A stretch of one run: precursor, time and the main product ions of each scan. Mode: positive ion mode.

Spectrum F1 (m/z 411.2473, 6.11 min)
strong (>30%): 411.246
medium (5-30%): 409.294 409.218 381.205 363.249 363.223 348.244 323.179 302.144 260.092 249.143 241.151 235.173 223.123 203.100 184.071 137.064 119.088 109.071
weak (<5%): 333.199 325.252 275.206 243.145 183.112 181.086 159.120 156.046 129.112

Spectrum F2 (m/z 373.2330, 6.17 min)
strong (>30%): 373.231 371.221 145.101
medium (5-30%): 355.264 265.144 225.112 223.137 221.156 213.157 211.151 199.150 197.127 185.139 173.135 172.127 171.076 159.116 157.106 143.086 141.071 135.086 133.104 131.091 129.073 121.104 119.082 117.072 107.089

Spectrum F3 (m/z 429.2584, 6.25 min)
strong (>30%): 429.257 427.244
medium (5-30%): 427.195 413.299 383.214 337.209 331.170 251.117 148.118 130.071 107.089
weak (<5%): 339.216 317.217 317.160 301.185 287.179 272.169 270.083 269.143 269.067 261.148 251.989 249.107 235.179 180.098 175.079 159.121 118.049

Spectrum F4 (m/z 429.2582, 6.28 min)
strong (>30%): 429.259 311.295
medium (5-30%): 427.244 411.293 410.307 367.195 364.295 362.266 355.318 354.312 350.279 312.295 210.082 188.068 182.094 168.084 145.085 144.081 130.067
weak (<5%): 363.259 354.265 341.305 251.120 211.102 201.079 184.074 179.072 173.099

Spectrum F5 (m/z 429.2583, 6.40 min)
strong (>30%): 427.247
medium (5-30%): 357.198 353.197 312.298 311.296 304.174 303.164 291.156 267.128 240.096 235.129 228.973 225.161 207.095 197.094 185.088 184.073 179.067 173.125 171.101 168.081 167.036 157.099 151.078 137.061 136.076 128.097 119.083

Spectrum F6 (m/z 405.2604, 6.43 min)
strong (>30%): 405.256 373.231 341.208
medium (5-30%): 374.232 371.288 342.206 325.253 283.240 283.208 201.166 199.148 189.162 187.148 175.149 173.136 171.119 159.119 157.103 149.134 147.116 145.109 141.074 135.086 133.107 131.088 119.090 109.107 95.091

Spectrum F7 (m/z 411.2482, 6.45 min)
strong (>30%): 411.249
medium (5-30%): 409.246 393.266 343.186 325.173 323.237 305.138 274.107 221.131 219.135 195.132 189.131 188.122 184.071 181.130 147.122 135.061 130.052 121.103 119.083 105.069
weak (<5%): 341.216 277.167 249.190 182.125 159.115 137.066 135.104

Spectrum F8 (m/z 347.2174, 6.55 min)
strong (>30%): 179.144
medium (5-30%): 347.219 180.149 123.081
weak (<5%): 331.257 248.204 193.157 135.085 119.091 109.067 105.073 95.089

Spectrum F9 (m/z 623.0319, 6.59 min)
strong (>30%): 623.027 558.015 540.008 477.986
medium (5-30%): 559.025 541.009 540.964 539.912 475.993 457.985 455.994 415.969 413.973 393.975 391.970 373.964 353.943 351.963 331.955 329.967 325.234 321.241 311.949 291.940 289.944 287.947 184.071
weak (<5%): 333.950

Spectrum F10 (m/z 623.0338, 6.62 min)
strong (>30%): 623.033 558.019 540.007 477.991
medium (5-30%): 541.012 475.995 457.982 455.986 415.973 413.977 395.970 393.968 351.961 333.947 331.950 321.237 321.181 291.940 289.945 287.951 269.935
weak (<5%): 373.965 371.974 353.957 352.937 329.957 311.951 274.937

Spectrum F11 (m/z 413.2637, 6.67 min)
strong (>30%): 413.262 411.249
medium (5-30%): 329.195 319.220 311.187
weak (<5%): 393.257 347.263 345.212 345.156 343.212 330.204 312.187 293.171 293.156 278.188 243.195 208.104 207.103 203.145 184.081 179.108 165.131 158.097 151.072 119.093 110.074 107.089 105.043

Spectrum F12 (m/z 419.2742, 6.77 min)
strong (>30%): 419.274 401.264
medium (5-30%): 402.264 375.211 370.236 369.236 182.083 136.079
weak (<5%): 401.157 387.254 387.157 386.226 371.228 369.190 347.266 201.164 201.078 200.151 171.125 165.055 147.050 145.106 139.075 133.089 131.088 129.057 119.086 117.072

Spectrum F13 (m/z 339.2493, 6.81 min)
strong (>30%): 137.062
medium (5-30%): 277.183 250.185 249.183 231.177 221.196 221.148 213.164 203.179 181.121 175.116 173.138 161.134 159.116 157.101 147.122 145.095 138.063 137.015 135.122 133.101 131.081 125.062 123.120 117.074 111.048 107.090 105.074

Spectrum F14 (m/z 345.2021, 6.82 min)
strong (>30%): 345.202
medium (5-30%): 199.112 177.129 145.103 135.081 95.089
weak (<5%): 327.057 251.193 215.152 183.122 177.099 175.113 173.100 171.116 169.107 161.134 158.107 156.098 149.137 149.096 143.088 141.072 139.077 131.085 121.075 119.084 117.073 109.102

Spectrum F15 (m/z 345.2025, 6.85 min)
strong (>30%): 345.202
medium (5-30%): 331.274 299.192 253.083 223.113 215.144 199.133 189.135 177.131 173.133 171.120 169.118 163.113 163.096 161.134 157.099 156.105 153.090 153.073 145.102 141.072 135.079 131.084 129.065 125.101 109.102 107.082 95.094

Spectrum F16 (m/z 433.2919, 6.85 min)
strong (>30%): 433.291 369.236
medium (5-30%): 415.272 402.267 401.263 370.240 368.317 347.261 229.117 166.060 149.027
weak (<5%): 431.282 431.256 413.278 404.359 387.255 386.228 369.321 363.209 348.238 322.314 322.294 292.305 210.128 171.119 133.065 107.052 105.072

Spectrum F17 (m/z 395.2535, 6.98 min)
strong (>30%): 395.255
medium (5-30%): 393.261 393.221 363.221 362.275 361.273 303.270 303.192 215.178 183.116 181.152 177.127 175.115 165.133 165.092 149.091 148.122 143.093 136.111 135.083 133.104 131.084 119.088 118.079 109.104 109.052 107.085 107.062

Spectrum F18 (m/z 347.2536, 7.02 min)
strong (>30%): 347.254
medium (5-30%): 345.247 313.210 257.252 223.045 220.163 217.159 202.111 185.133 180.141 179.175 179.138 173.132 163.118 159.116 151.112 149.096 145.101 143.087 135.086 135.067 131.085 129.080 119.090 117.070 109.107 105.074 95.092

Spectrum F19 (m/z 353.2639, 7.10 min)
strong (>30%): 353.261 183.120 157.103 143.085 129.073 117.073
medium (5-30%): 331.214 309.211 267.208 225.170 213.163 211.147 199.148 197.134 185.136 185.115 177.130 173.133 171.120 169.104 161.136 159.117 155.086 145.101 133.105 131.086 119.088 105.075

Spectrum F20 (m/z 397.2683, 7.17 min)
strong (>30%): 397.267
medium (5-30%): 395.251 349.282 179.143 157.101 145.105 133.102 123.081 107.091
weak (<5%): 395.216 368.263 331.241 304.272 303.267 303.241 214.169 193.160 191.134 180.146 171.118 161.129 161.100 149.134 145.087 131.088 122.102 105.075 95.092

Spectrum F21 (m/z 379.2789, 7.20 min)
strong (>30%): 379.277 377.260
medium (5-30%): 181.124 179.149 149.097
weak (<5%): 358.228 347.254 340.231 223.122 192.078 181.104 177.125 165.136 165.097 157.016 151.118 151.004 149.144 148.084 137.128 137.098 135.107 135.085 135.071 123.082 121.101 119.088 107.090

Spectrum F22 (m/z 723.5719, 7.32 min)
strong (>30%): 379.279 367.281
medium (5-30%): 397.268 381.286 380.285 375.225 368.283 365.261 345.236 184.074
weak (<5%): 721.439 403.264 399.274 398.261 395.255 379.152 376.225 376.181 373.212 371.251 369.232 367.182 349.270 347.249 346.242 250.151 249.149 235.125

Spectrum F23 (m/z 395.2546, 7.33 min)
strong (>30%): 395.254
medium (5-30%): 393.251 349.259 236.241 184.074 162.123 153.130 135.121 133.102
weak (<5%): 388.179 347.266 347.197 223.041 198.153 179.101 150.139 149.121 138.146 131.087 121.093 95.059

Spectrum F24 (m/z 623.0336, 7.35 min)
strong (>30%): 623.033 558.016 540.008 477.989 393.969
medium (5-30%): 621.375 559.011 557.947 541.010 478.984 475.992 457.975 455.981 415.975 413.974 395.969 353.953 352.944 351.963 349.966 331.953 311.951 291.938 289.938 287.952 247.935 245.939 204.976

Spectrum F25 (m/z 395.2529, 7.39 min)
strong (>30%): 395.254
medium (5-30%): 393.242 184.072
weak (<5%): 393.177 349.246 319.261 310.219 308.284 303.273 263.164 259.024 247.129 236.235 208.127 207.119 199.146 195.137 193.122 161.101 147.119 137.099 135.086 95.090

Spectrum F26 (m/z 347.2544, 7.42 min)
strong (>30%): 347.253 345.238
medium (5-30%): 345.139 301.204 294.216 293.205 234.125 205.152 193.157 185.143 179.146 173.090 161.130 157.098 152.117 151.111 147.115 145.105 137.058 123.086 121.104 119.085 106.081 105.071 95.078
weak (<5%): 175.116 149.135 97.101

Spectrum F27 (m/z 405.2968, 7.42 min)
strong (>30%): 120.083
medium (5-30%): 166.088 121.086
weak (<5%): 405.296 403.273 386.275 375.286 375.254 297.253 184.082 171.118 167.091 150.072 149.062 131.053 107.090 104.062 103.057 95.089

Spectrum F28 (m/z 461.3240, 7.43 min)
strong (>30%): 461.322 443.317 136.078
medium (5-30%): 459.308 459.278 444.310 443.230 398.274 397.274 397.240 396.352 376.297 345.208 237.139 196.099 180.079 179.074 152.043 145.104 140.071 138.065 137.063 120.081 119.054
weak (<5%): 375.291 346.213 207.106 197.101

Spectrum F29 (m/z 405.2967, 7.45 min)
strong (>30%): 120.083
medium (5-30%): 403.281 385.263 177.130 166.087 121.087 95.089
weak (<5%): 386.274 385.348 375.285 367.327 339.276 221.122 209.150 203.180 181.163 180.101 167.088 149.125 149.062 145.103 135.088 132.082 131.054 107.089 105.072 103.060 95.054

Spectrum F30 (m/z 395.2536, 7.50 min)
strong (>30%): 395.252
medium (5-30%): 393.300 393.240 193.091 189.001 184.069 174.993
weak (<5%): 378.115 347.195 336.204 329.181 329.143 327.157 275.176 274.189 233.116 199.020 191.009 187.147 182.171 177.135 165.136 145.123 145.107 145.025 140.065 135.083 111.084

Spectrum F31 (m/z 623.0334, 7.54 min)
strong (>30%): 623.034 558.014 540.008 477.986 393.973
medium (5-30%): 621.398 541.007 475.987 455.988 416.958 415.975 413.977 373.954 352.947 351.961 333.957 331.949 291.935 290.930 289.944
weak (<5%): 621.274 478.992 476.995 455.927 411.981 349.970 287.953 274.922

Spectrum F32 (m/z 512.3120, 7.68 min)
strong (>30%): 512.314 283.261
medium (5-30%): 510.319 371.799 256.267 231.087 228.230 175.077 157.081 155.043
weak (<5%): 348.226 293.197 248.253 220.136 176.104 163.069 151.066 147.075 125.061 95.085

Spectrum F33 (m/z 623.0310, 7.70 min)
strong (>30%): 623.031 558.017 540.005 477.987
medium (5-30%): 621.407 541.011 475.988 457.988 455.987 415.966 413.969 395.964 393.965 391.974 373.960 351.959 331.954 291.935 289.941 269.933
weak (<5%): 620.415 416.954 354.937 336.956 311.955 292.918 287.939 125.991

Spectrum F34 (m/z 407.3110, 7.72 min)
strong (>30%): 407.309
medium (5-30%): 405.300 348.345 277.175 209.028 196.117 184.077 179.007 150.978 144.091 135.080 121.105 119.090
weak (<5%): 404.311 391.193 291.178 285.191 231.136 189.009 178.170 177.124 171.115 165.084 159.122 149.111 129.070

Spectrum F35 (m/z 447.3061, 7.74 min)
strong (>30%): 447.305
medium (5-30%): 415.279 401.261
weak (<5%): 445.288 429.303 418.280 417.282 416.281 403.278 402.268 387.243 386.243 385.272 383.240 371.258 371.225 370.214 369.234 369.187 349.259 348.259 347.253 347.215 346.198 163.118 147.124 120.088 95.069

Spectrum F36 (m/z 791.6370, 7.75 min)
strong (>30%): 407.309
medium (5-30%): 789.494 408.314 184.074
weak (<5%): 789.414 788.539 788.485 431.275 418.316 418.287 409.319 408.227 406.320 399.294 397.271 393.293 185.076

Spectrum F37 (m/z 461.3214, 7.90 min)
strong (>30%): 461.321
medium (5-30%): 430.298 429.295 397.269
weak (<5%): 459.308 432.316 431.308 415.276 414.277 400.286 399.285 398.269 376.289 375.289 371.220

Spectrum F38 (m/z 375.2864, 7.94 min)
strong (>30%): 375.286 177.129 135.082
medium (5-30%): 373.215 355.323 331.256 329.247 321.248 319.221 301.261 203.146 179.146 179.071 178.137 167.138 161.097 159.104 157.101 149.119 149.099 147.116 137.105 136.082 133.105 123.064 109.069 105.071 95.088

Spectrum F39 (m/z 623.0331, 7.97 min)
strong (>30%): 623.034 540.006 477.988
medium (5-30%): 621.411 620.395 558.019 557.932 541.012 478.980 475.993 457.980 456.989 455.985 416.960 415.976 413.978 393.972 373.963 353.963 351.958 349.965 331.955 292.929 291.944 289.947 287.953 267.119 125.993

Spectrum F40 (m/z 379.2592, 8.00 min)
strong (>30%): 379.258 179.144
medium (5-30%): 377.304 377.254 321.255 275.198 193.119 180.150 149.095 123.082 123.035 105.072
weak (<5%): 347.270 322.238 185.139 184.072 177.129 153.142 149.134 137.092 111.082 109.068

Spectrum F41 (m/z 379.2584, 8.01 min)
strong (>30%): 379.258 179.143
medium (5-30%): 377.296 180.147 149.097 123.084
weak (<5%): 339.246 336.261 334.152 331.261 293.229 291.196 200.138 195.135 193.163 189.153 180.122 179.096 163.109 162.105 159.121 150.139 137.101 133.103 131.094 123.108 119.094 116.106

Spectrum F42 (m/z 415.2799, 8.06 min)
strong (>30%): 415.280
medium (5-30%): 385.266
weak (<5%): 413.263 412.233 399.282 393.150 387.284 386.273 331.258 323.124 303.282 261.193 184.073 180.099 172.112 169.112 159.060 150.103 145.103 143.040 119.094

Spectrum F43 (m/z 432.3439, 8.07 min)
strong (>30%): 432.343 194.117 120.084
medium (5-30%): 195.115 180.108 121.083
weak (<5%): 415.305 369.241 165.085 148.113 131.051 118.067 103.043

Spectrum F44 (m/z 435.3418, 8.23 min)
strong (>30%): 435.345
medium (5-30%): 433.303 432.319 401.283 400.281
weak (<5%): 432.282 417.270 402.302 402.253 401.216 184.880 177.096 98.985

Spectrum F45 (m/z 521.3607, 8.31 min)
strong (>30%): 521.360
medium (5-30%): 519.405 519.348 225.043 184.069
weak (<5%): 503.367 237.115 223.166 185.078 181.079 164.118 163.079 121.112

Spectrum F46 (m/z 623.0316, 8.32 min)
strong (>30%): 623.035 540.002
medium (5-30%): 621.406 620.428 620.392 619.397 558.005 541.009 477.986 475.993 457.981 455.974 415.973 413.976 393.974 353.952 351.961 333.953 331.951 289.938 287.949
weak (<5%): 559.011 475.912 411.975 373.975 290.923 269.936 248.977

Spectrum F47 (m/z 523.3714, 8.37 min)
strong (>30%): 523.375 521.355
medium (5-30%): 184.078
weak (<5%): 521.424 521.266 520.347 437.180 345.109 341.314 249.166 225.106 213.187 205.082 186.080 104.112

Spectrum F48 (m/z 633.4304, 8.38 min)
strong (>30%): 631.447 349.195
medium (5-30%): 631.351 630.435 629.431 617.441 613.449 601.406 406.206 405.229 405.196 379.250 377.213 355.262 355.233 350.180 349.136 341.298 285.219 267.221 265.205 233.160 227.193 226.947 225.131 171.120 149.103 137.067

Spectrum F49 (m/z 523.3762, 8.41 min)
strong (>30%): 523.378 521.363
medium (5-30%): 520.405 495.310 252.880 252.153 230.049 216.150 184.876 184.077 110.084 104.112
weak (<5%): 235.184

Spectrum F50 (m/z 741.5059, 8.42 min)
strong (>30%): 741.503 413.264
medium (5-30%): 739.511 739.434 431.279 415.268 414.273 352.234 351.230 184.074
weak (<5%): 738.533 738.476 737.510 681.469 459.272 440.277 432.278 431.208 401.229 383.291 381.270 371.173 355.249 351.169 320.242 288.130 200.944 173.124

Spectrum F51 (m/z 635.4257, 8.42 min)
strong (>30%): 635.429 633.428
medium (5-30%): 632.461 379.248 321.166
weak (<5%): 633.300 615.434 385.226 383.217 377.232 377.185 357.211 355.239 349.197 333.206 322.172 301.218 283.250 273.109 261.197 249.144 247.145 245.156 226.959 189.161 158.963 147.117 137.067

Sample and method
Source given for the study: animalia
Instrument: maXis
Preparation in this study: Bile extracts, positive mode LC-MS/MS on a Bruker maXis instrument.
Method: positive mode LC-MS/MS, maXis
Material: bile
Title: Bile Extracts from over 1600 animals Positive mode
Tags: Bile Acids, Animals, Bile Salts
MassIVE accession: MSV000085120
